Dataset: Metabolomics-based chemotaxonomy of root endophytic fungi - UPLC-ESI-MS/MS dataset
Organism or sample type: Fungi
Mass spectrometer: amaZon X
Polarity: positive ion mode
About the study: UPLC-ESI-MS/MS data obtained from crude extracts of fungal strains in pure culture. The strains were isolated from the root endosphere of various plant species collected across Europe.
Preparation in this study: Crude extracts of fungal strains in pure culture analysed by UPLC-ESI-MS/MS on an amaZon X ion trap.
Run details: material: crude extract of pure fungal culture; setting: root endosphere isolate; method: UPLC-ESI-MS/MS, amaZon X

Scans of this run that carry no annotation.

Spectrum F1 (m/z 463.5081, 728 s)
240.986 [12],
275.036 [38],
321.187 [10],
335.368 [8],
336.651 [7],
337.164 [11],
346.179 [7],
355.180 [28],
375.149 [7],
377.176 [13],
385.224 [7],
390.196 [9],
402.271 [9],
410.289 [8],
417.282 [25],
418.272 [52],
419.324 [23],
426.297 [54],
427.275 [18],
428.172 [11],
429.303 [12],
430.320 [9],
435.301 [13],
443.242 [13],
444.238 [100],
445.209 [96],
446.128 [48],
447.343 [16]

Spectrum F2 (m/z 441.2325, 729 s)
186.177 [100],
187.197 [3],
189.122 [3],
247.050 [3],
257.109 [3],
265.133 [4],
269.093 [3],
282.266 [18],
297.162 [8],
299.148 [4],
300.291 [40],
315.126 [8],
317.183 [5],
325.221 [3],
337.134 [3],
339.212 [5],
341.237 [5],
351.179 [4],
377.257 [3],
393.268 [7],
405.307 [9],
406.321 [7],
407.240 [4],
409.216 [4],
421.240 [77],
422.265 [22],
423.219 [21],
424.345 [16]

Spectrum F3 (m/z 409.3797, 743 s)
123.101 [4],
159.064 [6],
183.100 [4],
195.121 [4],
199.126 [5],
211.119 [58],
212.108 [6],
225.071 [9],
235.114 [4],
241.095 [5],
245.049 [7],
251.098 [5],
253.155 [5],
265.137 [10],
267.131 [5],
268.173 [4],
269.158 [100],
270.178 [16],
282.161 [4],
285.169 [13],
296.181 [4],
303.138 [5],
307.198 [4],
321.195 [8],
322.126 [4],
323.317 [4],
391.220 [30],
392.277 [9]

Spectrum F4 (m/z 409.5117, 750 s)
123.155 [5],
159.138 [6],
173.096 [10],
175.187 [7],
189.031 [5],
195.090 [5],
199.068 [10],
207.083 [5],
209.157 [9],
211.086 [60],
212.127 [10],
213.140 [5],
225.125 [10],
239.091 [5],
241.138 [6],
251.189 [8],
253.159 [9],
263.134 [8],
264.105 [6],
267.106 [20],
269.154 [100],
270.109 [19],
285.153 [12],
339.209 [8],
390.289 [5],
391.304 [31],
392.279 [6],
393.206 [5]

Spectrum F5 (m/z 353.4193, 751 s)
102.053 [30],
109.084 [100],
152.958 [11],
174.021 [9],
194.022 [24],
197.958 [12],
198.865 [8],
205.053 [49],
206.868 [38],
214.897 [51],
243.208 [15],
254.208 [8],
258.741 [28],
269.053 [28],
270.116 [10],
279.147 [17],
299.319 [16],
307.208 [9],
308.053 [38],
317.364 [34],
319.147 [19],
323.272 [18],
332.147 [19],
333.304 [14],
334.117 [88],
335.321 [62],
336.278 [67],
337.273 [33]

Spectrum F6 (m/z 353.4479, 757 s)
139.130 [15],
175.147 [30],
229.116 [20],
268.991 [52],
272.991 [14],
279.991 [63],
280.346 [19],
281.168 [31],
317.304 [29],
319.147 [17],
332.134 [20],
332.981 [16],
334.127 [100],
335.167 [67],
336.147 [15]

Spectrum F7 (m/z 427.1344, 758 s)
151.092 [8],
175.121 [5],
187.087 [7],
192.108 [7],
193.181 [9],
197.168 [6],
214.080 [4],
230.097 [13],
231.120 [26],
232.127 [24],
233.147 [5],
265.146 [6],
267.132 [6],
283.163 [14],
285.121 [12],
299.062 [6],
301.145 [6],
309.218 [7],
337.171 [7],
355.201 [7],
379.285 [6],
381.316 [6],
389.232 [7],
391.253 [5],
407.282 [67],
408.290 [48],
409.260 [100],
410.199 [21]

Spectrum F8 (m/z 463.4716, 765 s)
227.102 [3],
231.135 [7],
275.091 [5],
320.075 [3],
330.179 [3],
340.084 [2],
351.354 [6],
353.202 [7],
353.995 [3],
355.202 [100],
356.139 [23],
357.120 [4],
362.958 [3],
376.111 [6],
405.239 [2],
417.176 [3],
419.259 [5],
420.199 [3],
421.050 [4],
428.254 [3],
429.324 [4],
432.301 [2],
444.177 [6],
445.218 [35],
446.277 [18],
447.219 [54],
454.209 [3],
454.695 [6]

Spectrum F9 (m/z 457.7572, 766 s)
200.218 [6],
212.258 [19],
227.086 [3],
253.031 [3],
271.133 [3],
311.186 [3],
315.151 [8],
317.215 [4],
326.140 [3],
339.319 [3],
342.271 [3],
353.809 [4],
357.148 [5],
366.400 [100],
367.277 [18],
376.130 [6],
393.263 [4],
410.270 [3],
413.073 [3],
413.371 [4],
421.225 [5],
423.311 [7],
424.267 [3],
438.256 [23],
439.208 [19],
440.067 [3],
440.369 [10],
441.352 [5]

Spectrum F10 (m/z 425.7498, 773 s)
149.088 [4],
163.156 [7],
189.010 [6],
223.200 [4],
229.084 [4],
231.056 [6],
232.155 [4],
243.102 [4],
244.138 [8],
281.150 [7],
283.131 [18],
301.165 [5],
309.087 [4],
323.207 [4],
325.137 [6],
327.293 [4],
337.133 [9],
351.138 [4],
365.140 [5],
378.191 [6],
379.246 [11],
389.159 [7],
393.295 [4],
396.275 [7],
397.264 [13],
407.261 [100],
408.264 [33],
409.199 [12]

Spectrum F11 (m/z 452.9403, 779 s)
184.239 [7],
281.109 [4],
295.124 [17],
309.191 [54],
310.372 [12],
311.275 [9],
312.380 [100],
325.129 [34],
410.292 [7],
410.759 [5],
411.208 [40],
412.208 [3],
413.235 [30],
431.047 [3],
431.300 [7],
431.687 [8],
432.076 [6],
432.302 [5],
432.817 [5],
433.302 [10],
433.668 [4],
434.302 [5],
434.989 [3],
435.338 [4],
449.496 [4],
449.889 [4],
450.898 [4],
451.427 [5]

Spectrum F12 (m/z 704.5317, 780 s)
210.109 [3],
232.096 [17],
233.057 [3],
250.101 [4],
350.183 [5],
364.199 [100],
365.141 [26],
382.170 [10],
383.179 [3],
448.268 [5],
477.234 [32],
478.248 [9],
495.234 [4],
496.267 [3],
565.194 [3],
573.397 [4],
577.310 [10],
578.358 [3],
591.275 [95],
592.270 [23],
593.257 [4],
633.430 [3],
647.464 [6],
667.320 [3],
684.374 [4],
685.433 [7],
686.302 [3],
686.603 [3]

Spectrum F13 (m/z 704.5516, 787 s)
232.117 [23],
251.085 [5],
350.198 [39],
351.191 [9],
364.188 [100],
365.230 [20],
368.112 [8],
405.297 [8],
419.160 [6],
477.269 [52],
478.232 [6],
565.374 [5],
577.257 [25],
591.260 [97],
592.346 [21],
633.383 [7],
657.382 [5],
666.487 [10],
667.422 [20],
668.475 [9],
669.398 [9],
685.341 [13],
685.700 [6],
686.423 [11],
687.374 [6],
687.599 [5],
699.406 [6],
702.412 [95]

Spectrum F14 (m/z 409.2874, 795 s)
171.088 [15],
181.070 [11],
185.108 [15],
201.089 [22],
213.096 [12],
223.151 [15],
225.115 [14],
227.096 [15],
249.114 [20],
254.159 [14],
255.138 [69],
256.135 [16],
265.144 [46],
266.134 [12],
267.160 [25],
268.151 [68],
269.148 [14],
279.176 [17],
281.112 [20],
282.116 [16],
283.158 [95],
284.117 [24],
321.180 [18],
365.228 [100],
366.269 [25],
389.228 [11],
391.233 [40],
392.282 [13]

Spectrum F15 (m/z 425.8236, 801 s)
239.139 [11],
253.182 [7],
255.146 [39],
257.154 [7],
281.154 [10],
283.119 [51],
284.144 [12],
285.216 [7],
295.108 [6],
297.192 [7],
299.200 [20],
300.167 [6],
301.094 [24],
309.199 [14],
311.200 [7],
337.189 [22],
341.118 [6],
355.145 [8],
363.294 [10],
379.274 [32],
380.265 [15],
381.293 [33],
382.313 [7],
383.317 [15],
397.290 [20],
407.247 [100],
408.272 [37],
409.261 [20]

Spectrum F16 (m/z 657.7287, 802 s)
295.109 [11],
345.151 [13],
363.193 [18],
363.960 [9],
375.172 [100],
376.170 [24],
383.197 [7],
402.228 [8],
410.186 [9],
487.325 [8],
515.370 [9],
563.332 [8],
597.455 [8],
600.286 [9],
613.255 [7],
620.420 [12],
621.360 [22],
623.315 [9],
629.245 [9],
637.370 [16],
638.324 [33],
638.523 [12],
639.385 [35],
640.333 [25],
640.809 [8],
641.279 [12],
646.819 [8],
655.320 [10]

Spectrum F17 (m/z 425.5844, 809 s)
184.169 [7],
225.039 [6],
227.025 [5],
235.136 [5],
237.108 [6],
239.084 [15],
245.122 [5],
247.088 [7],
251.079 [8],
255.133 [12],
265.122 [7],
283.160 [24],
284.192 [5],
299.191 [8],
300.166 [5],
301.125 [9],
337.165 [12],
361.211 [6],
363.379 [9],
379.279 [8],
380.296 [8],
381.289 [10],
391.259 [8],
397.327 [6],
406.230 [8],
407.291 [50],
408.281 [100],
409.271 [30]

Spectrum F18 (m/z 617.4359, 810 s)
201.054 [6],
203.152 [27],
301.165 [10],
421.024 [9],
441.053 [5],
451.077 [9],
453.124 [7],
453.371 [6],
465.089 [5],
479.085 [26],
481.093 [6],
499.165 [7],
507.079 [12],
508.140 [5],
529.331 [6],
535.120 [17],
537.214 [12],
543.050 [8],
558.135 [6],
563.170 [13],
564.232 [10],
571.413 [8],
581.197 [42],
582.193 [13],
598.394 [12],
599.161 [100],
600.163 [40],
601.286 [7]

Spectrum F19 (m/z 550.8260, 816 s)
270.268 [1],
282.268 [7],
283.230 [1],
284.287 [1],
294.262 [100],
295.281 [17],
296.306 [1],
300.264 [17],
301.205 [4],
370.243 [3],
370.752 [4],
514.462 [1],
515.409 [1],
532.438 [5],
533.474 [6]

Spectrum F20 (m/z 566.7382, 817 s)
240.955 [2],
249.145 [3],
254.132 [4],
255.096 [3],
285.307 [2],
341.284 [73],
342.291 [21],
343.288 [5],
358.993 [2],
359.279 [5],
385.779 [6],
386.238 [4],
387.244 [100],
387.718 [28],
388.224 [59],
388.711 [9],
389.159 [7],
415.150 [6],
415.934 [2],
417.189 [2],
418.135 [6],
433.169 [2],
435.354 [2],
491.277 [2],
507.226 [12],
508.348 [2],
509.276 [6],
519.084 [2]

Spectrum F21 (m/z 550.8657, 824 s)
177.014 [3],
239.134 [2],
264.222 [2],
266.287 [2],
280.239 [2],
282.325 [10],
283.073 [4],
294.271 [100],
295.291 [17],
296.270 [21],
297.310 [3],
300.276 [16],
301.266 [4],
313.169 [5],
327.120 [5],
343.205 [3],
370.332 [2],
393.183 [2],
463.379 [5],
505.147 [3],
507.356 [14],
513.356 [3],
514.256 [2],
515.392 [5],
532.411 [12],
533.225 [10],
533.483 [2],
534.314 [3]

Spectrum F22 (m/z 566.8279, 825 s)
177.039 [3],
207.085 [2],
221.076 [2],
265.229 [2],
270.129 [2],
312.349 [2],
313.233 [11],
327.169 [17],
341.328 [3],
357.277 [10],
380.424 [2],
385.430 [2],
387.212 [4],
388.201 [2],
388.747 [2],
463.314 [6],
471.095 [2],
507.327 [4],
511.407 [10],
519.258 [2],
520.458 [2],
547.193 [2],
547.463 [2],
548.366 [2],
549.574 [2],
550.420 [3],
550.798 [4],
551.365 [100]

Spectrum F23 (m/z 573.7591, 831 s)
259.171 [12],
276.287 [17],
277.212 [4],
280.288 [20],
281.294 [5],
336.216 [4],
376.320 [7],
377.288 [5],
394.191 [5],
425.283 [4],
433.222 [7],
434.296 [5],
455.344 [4],
472.040 [4],
499.554 [4],
510.534 [8],
526.508 [8],
527.431 [6],
535.276 [4],
536.259 [4],
538.527 [49],
539.495 [19],
545.387 [7],
554.278 [5],
555.378 [5],
556.521 [100],
557.423 [28],
564.581 [4]

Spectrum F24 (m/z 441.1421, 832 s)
147.138 [13],
149.118 [10],
187.052 [11],
201.205 [13],
213.070 [14],
215.086 [13],
217.118 [18],
229.281 [13],
231.076 [12],
233.215 [14],
235.182 [12],
247.185 [11],
257.178 [15],
259.213 [12],
261.093 [19],
269.145 [12],
285.246 [16],
287.235 [25],
327.196 [12],
329.229 [10],
367.159 [10],
369.246 [19],
405.275 [11],
411.256 [100],
412.230 [22],
421.311 [38],
422.285 [22],
423.367 [22]

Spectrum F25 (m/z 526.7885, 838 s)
270.288 [100],
271.268 [15],
272.064 [1],
282.303 [6],
283.239 [2],
284.153 [1],
300.250 [16],
301.261 [2],
450.149 [1],
491.473 [2],
508.516 [6],
509.494 [2]

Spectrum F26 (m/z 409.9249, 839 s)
133.120 [7],
137.043 [5],
161.110 [3],
175.111 [3],
187.046 [3],
189.079 [16],
203.054 [4],
217.128 [4],
229.093 [6],
231.171 [3],
239.181 [3],
241.162 [3],
243.103 [7],
257.164 [6],
267.109 [6],
269.103 [10],
283.150 [19],
284.152 [7],
285.145 [100],
286.139 [24],
287.188 [3],
297.113 [5],
311.191 [5],
321.173 [5],
325.234 [7],
339.207 [28],
340.211 [8],
391.274 [8]

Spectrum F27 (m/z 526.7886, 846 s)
252.182 [1],
270.279 [100],
271.264 [17],
272.305 [2],
282.260 [7],
283.234 [2],
300.209 [14],
301.243 [3],
327.100 [3],
379.272 [1],
385.191 [2],
461.137 [2],
481.268 [1],
490.524 [2],
495.308 [1],
507.273 [2],
508.466 [6],
508.592 [1],
509.346 [2],
514.867 [1]

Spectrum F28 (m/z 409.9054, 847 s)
133.139 [10],
171.049 [15],
173.046 [6],
185.173 [8],
189.066 [27],
227.100 [6],
229.084 [9],
243.085 [6],
251.135 [12],
267.157 [17],
269.124 [19],
279.226 [7],
283.135 [36],
284.142 [8],
285.124 [100],
286.199 [31],
287.117 [7],
297.136 [9],
311.190 [10],
325.136 [10],
335.245 [8],
339.168 [58],
340.135 [10],
353.271 [41],
391.181 [27],
391.417 [9],
392.318 [18],
393.286 [29]

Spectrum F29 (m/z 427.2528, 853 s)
149.150 [3],
212.962 [3],
231.187 [5],
237.192 [5],
239.149 [4],
245.129 [3],
255.188 [7],
267.180 [4],
283.182 [10],
285.162 [4],
300.175 [4],
301.221 [8],
309.155 [9],
315.177 [3],
325.179 [4],
339.135 [3],
379.333 [13],
380.205 [5],
381.295 [100],
382.314 [23],
393.315 [9],
394.267 [4],
397.273 [4],
403.819 [5],
407.300 [20],
408.243 [9],
409.267 [13],
410.299 [5]

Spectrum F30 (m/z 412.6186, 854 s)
180.070 [10],
185.059 [11],
187.080 [14],
189.082 [24],
201.040 [20],
205.119 [22],
215.099 [12],
217.110 [13],
229.100 [20],
230.959 [11],
242.904 [11],
257.170 [16],
259.139 [11],
269.170 [18],
287.013 [11],
287.266 [15],
299.206 [16],
301.121 [69],
302.114 [12],
309.121 [26],
341.265 [10],
353.297 [10],
354.293 [16],
355.231 [17],
393.295 [100],
394.367 [39],
395.275 [37],
396.226 [18]

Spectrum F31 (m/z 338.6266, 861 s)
111.109 [9],
113.150 [3],
123.070 [5],
128.031 [4],
135.084 [8],
137.072 [4],
142.098 [6],
149.110 [9],
163.149 [10],
177.191 [9],
191.166 [4],
198.198 [6],
205.116 [6],
207.096 [3],
212.221 [4],
219.141 [4],
221.189 [8],
233.166 [4],
240.235 [5],
247.223 [4],
254.267 [7],
268.233 [6],
279.209 [3],
282.248 [6],
303.322 [93],
304.306 [19],
321.303 [100],
322.275 [18]

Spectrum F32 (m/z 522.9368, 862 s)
194.991 [1],
268.294 [6],
270.277 [68],
271.301 [13],
298.333 [100],
299.368 [22],
300.230 [2],
329.147 [2],
466.333 [1],
475.151 [2],
505.523 [1]

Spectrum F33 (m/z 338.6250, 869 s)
107.123 [6],
109.134 [7],
111.085 [10],
121.090 [4],
123.145 [5],
125.082 [4],
133.103 [5],
135.118 [10],
137.137 [4],
149.087 [9],
159.069 [4],
163.110 [11],
173.130 [5],
177.113 [8],
198.115 [6],
201.086 [4],
205.155 [6],
212.129 [5],
221.207 [4],
226.189 [7],
233.230 [9],
240.233 [7],
254.262 [5],
303.260 [83],
304.303 [10],
319.102 [8],
321.273 [100],
322.304 [11]

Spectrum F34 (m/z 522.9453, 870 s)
248.081 [3],
253.131 [4],
255.091 [6],
268.271 [7],
270.310 [81],
284.304 [4],
296.346 [5],
298.314 [100],
299.355 [24],
309.143 [3],
322.110 [4],
352.116 [3],
395.255 [3],
409.200 [4],
421.321 [4],
460.322 [4],
463.189 [5],
465.341 [17],
475.229 [5],
476.349 [5],
477.188 [4],
478.166 [4],
478.408 [3],
488.315 [4],
503.311 [10],
504.480 [4],
505.396 [6],
506.494 [6]

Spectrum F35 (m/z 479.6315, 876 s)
190.959 [5],
197.108 [100],
198.088 [6],
215.022 [5],
239.115 [3],
261.178 [6],
265.086 [7],
273.179 [4],
281.209 [3],
283.053 [6],
308.146 [3],
323.959 [3],
337.201 [4],
349.144 [11],
366.013 [4],
397.301 [3],
399.102 [4],
407.772 [4],
421.363 [16],
431.201 [5],
435.366 [7],
437.209 [4],
448.152 [4],
450.803 [5],
456.834 [7],
459.400 [5],
462.151 [4],
463.300 [12]

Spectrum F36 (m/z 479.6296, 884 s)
154.990 [8],
197.073 [100],
198.017 [15],
239.144 [14],
259.147 [11],
301.179 [9],
323.193 [13],
338.963 [10],
347.422 [15],
349.071 [15],
350.151 [10],
352.163 [8],
355.184 [22],
367.415 [9],
379.330 [12],
391.254 [9],
401.334 [10],
433.288 [15],
435.325 [11],
436.351 [18],
437.301 [10],
446.366 [9],
449.835 [12],
451.443 [12],
460.324 [20],
461.238 [38],
462.406 [17],
463.251 [10]

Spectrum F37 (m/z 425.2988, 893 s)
155.108 [9],
201.137 [9],
209.095 [20],
227.012 [18],
239.116 [12],
244.179 [10],
247.088 [11],
263.175 [19],
265.095 [24],
267.127 [13],
281.168 [19],
283.166 [21],
295.199 [9],
297.202 [14],
313.115 [9],
323.213 [10],
362.022 [11],
367.108 [14],
368.149 [15],
389.231 [50],
391.279 [27],
393.270 [59],
394.233 [17],
397.029 [14],
406.463 [12],
407.329 [100],
408.286 [33],
423.203 [18]

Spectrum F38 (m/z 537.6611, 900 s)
197.062 [14],
213.089 [8],
253.189 [2],
255.114 [100],
256.052 [15],
257.216 [2],
297.037 [1],
337.127 [1],
453.241 [1],
460.710 [1],
479.464 [3],
490.166 [1],
491.103 [1],
491.432 [1],
497.283 [11],
519.345 [1],
520.461 [2]

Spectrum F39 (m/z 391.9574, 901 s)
161.112 [4],
171.108 [6],
173.074 [40],
174.153 [5],
187.160 [3],
211.087 [5],
213.103 [5],
221.102 [3],
223.134 [6],
225.058 [10],
231.159 [6],
237.103 [9],
239.172 [4],
247.134 [3],
249.159 [7],
251.087 [7],
253.127 [5],
265.142 [100],
266.098 [78],
267.118 [36],
268.126 [15],
279.164 [7],
293.187 [4],
303.198 [4],
307.180 [12],
321.186 [15],
322.214 [3],
373.280 [5]

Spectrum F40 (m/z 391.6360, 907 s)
135.108 [8],
149.005 [40],
167.072 [6],
171.053 [7],
173.066 [48],
174.045 [7],
195.021 [8],
196.062 [7],
199.052 [6],
211.090 [11],
225.051 [11],
237.083 [12],
247.117 [8],
251.040 [10],
263.143 [6],
265.134 [100],
266.088 [95],
267.140 [69],
268.112 [25],
279.100 [21],
281.165 [10],
293.120 [8],
307.187 [24],
309.110 [8],
321.142 [10],
335.276 [14],
373.275 [16],
374.173 [9]

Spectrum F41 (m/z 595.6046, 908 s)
213.121 [4],
255.133 [24],
256.171 [3],
271.128 [17],
272.113 [2],
273.110 [1],
313.186 [100],
314.150 [14],
315.208 [2],
593.393 [2]

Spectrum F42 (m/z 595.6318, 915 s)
213.088 [5],
255.105 [31],
256.149 [3],
271.122 [19],
272.142 [2],
273.256 [1],
276.116 [1],
313.157 [100],
314.123 [12],
315.132 [1],
340.928 [1],
390.179 [1],
441.387 [1],
506.393 [1],
509.137 [2],
511.272 [1],
511.463 [1],
537.367 [2],
538.365 [2],
561.387 [1],
577.245 [3],
578.220 [1]

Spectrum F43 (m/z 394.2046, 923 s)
134.100 [32],
135.071 [3],
171.040 [5],
173.120 [19],
185.066 [5],
199.074 [9],
211.115 [7],
213.138 [8],
223.104 [4],
225.166 [4],
227.107 [5],
251.139 [8],
253.166 [5],
265.120 [5],
267.155 [20],
268.135 [100],
269.179 [46],
270.196 [4],
282.209 [3],
283.206 [5],
291.108 [5],
309.201 [8],
322.178 [11],
323.194 [18],
324.220 [5],
335.251 [21],
336.245 [4],
375.270 [10]

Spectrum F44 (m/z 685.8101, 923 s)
248.147 [44],
299.118 [38],
335.084 [22],
345.240 [29],
378.982 [29],
393.272 [46],
439.178 [22],
449.116 [22],
456.147 [42],
494.054 [67],
515.225 [47],
515.425 [38],
525.335 [24],
530.335 [22],
555.401 [30],
586.208 [40],
599.155 [46],
618.874 [49],
629.178 [22],
629.495 [26],
640.264 [100],
643.366 [88],
645.147 [34],
665.226 [62],
666.303 [46],
667.547 [35],
668.491 [25],
683.248 [45]

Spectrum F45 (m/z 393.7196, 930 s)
157.105 [2],
185.129 [3],
195.117 [3],
199.163 [7],
209.101 [3],
211.087 [5],
223.148 [3],
225.200 [3],
227.110 [3],
235.168 [4],
241.100 [3],
251.188 [6],
252.119 [2],
253.092 [4],
265.150 [3],
267.180 [21],
268.134 [100],
269.157 [47],
270.156 [7],
295.192 [3],
309.158 [8],
310.185 [4],
323.210 [4],
324.185 [3],
335.258 [18],
336.179 [6],
375.273 [7],
378.265 [2]

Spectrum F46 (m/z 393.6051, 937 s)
173.127 [3],
187.098 [2],
197.093 [2],
199.089 [10],
200.116 [2],
211.131 [8],
215.123 [2],
224.113 [2],
226.115 [3],
227.121 [5],
249.112 [3],
251.148 [6],
252.199 [3],
253.142 [6],
265.161 [4],
267.164 [26],
268.159 [100],
269.111 [35],
270.180 [7],
283.228 [7],
291.132 [4],
297.217 [2],
309.177 [7],
323.200 [5],
335.224 [11],
336.241 [4],
337.286 [2],
375.247 [5]

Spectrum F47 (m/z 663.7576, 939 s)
336.166 [2],
449.192 [1],
495.262 [24],
496.273 [18],
497.242 [3],
549.278 [4],
550.413 [1],
551.302 [76],
551.853 [1],
552.276 [36],
552.803 [1],
553.280 [5],
607.324 [100],
608.279 [24],
609.095 [3],
617.371 [1]

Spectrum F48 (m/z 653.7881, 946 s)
213.174 [3],
256.956 [4],
271.114 [5],
313.187 [34],
314.140 [4],
315.021 [2],
317.187 [7],
329.149 [24],
371.192 [100],
372.228 [11],
387.304 [3],
401.134 [2],
414.948 [4],
445.262 [3],
512.213 [3],
528.772 [2],
533.262 [5],
571.241 [3],
573.116 [3],
607.336 [3],
611.084 [2],
612.331 [6],
615.327 [3],
616.433 [3],
617.455 [4],
619.423 [2],
628.241 [3],
638.366 [4]

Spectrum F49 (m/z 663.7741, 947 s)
297.101 [3],
306.865 [2],
336.149 [8],
337.150 [5],
411.259 [2],
449.207 [2],
450.230 [3],
481.178 [3],
495.222 [25],
496.246 [10],
497.252 [3],
505.327 [2],
543.334 [3],
549.200 [10],
549.348 [5],
550.291 [3],
551.291 [100],
551.840 [2],
552.256 [40],
553.263 [9],
577.428 [2],
603.517 [2],
604.466 [2],
607.297 [98],
607.953 [3],
608.285 [25],
644.381 [3],
645.334 [2]

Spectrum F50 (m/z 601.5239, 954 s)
179.085 [2],
219.084 [2],
248.928 [2],
273.303 [2],
283.178 [2],
309.154 [2],
341.123 [2],
341.299 [3],
344.021 [2],
349.124 [100],
350.082 [17],
350.290 [2],
373.304 [2],
387.428 [2],
415.211 [3],
434.240 [2],
459.326 [10],
459.554 [3],
460.326 [7],
471.317 [2],
483.240 [2],
515.386 [5],
545.487 [7],
546.379 [5],
567.397 [2],
568.960 [4],
583.384 [4],
599.473 [16]

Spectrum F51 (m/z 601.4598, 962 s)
321.305 [3],
322.179 [3],
349.149 [63],
350.150 [20],
389.084 [3],
415.175 [11],
443.397 [4],
459.271 [18],
460.710 [4],
467.234 [5],
468.256 [6],
471.320 [10],
475.340 [10],
483.084 [4],
516.366 [4],
527.345 [6],
529.272 [4],
543.486 [7],
544.429 [3],
545.352 [8],
546.514 [6],
556.096 [6],
557.540 [9],
561.306 [3],
563.334 [4],
583.303 [18],
584.311 [8],
599.453 [100]
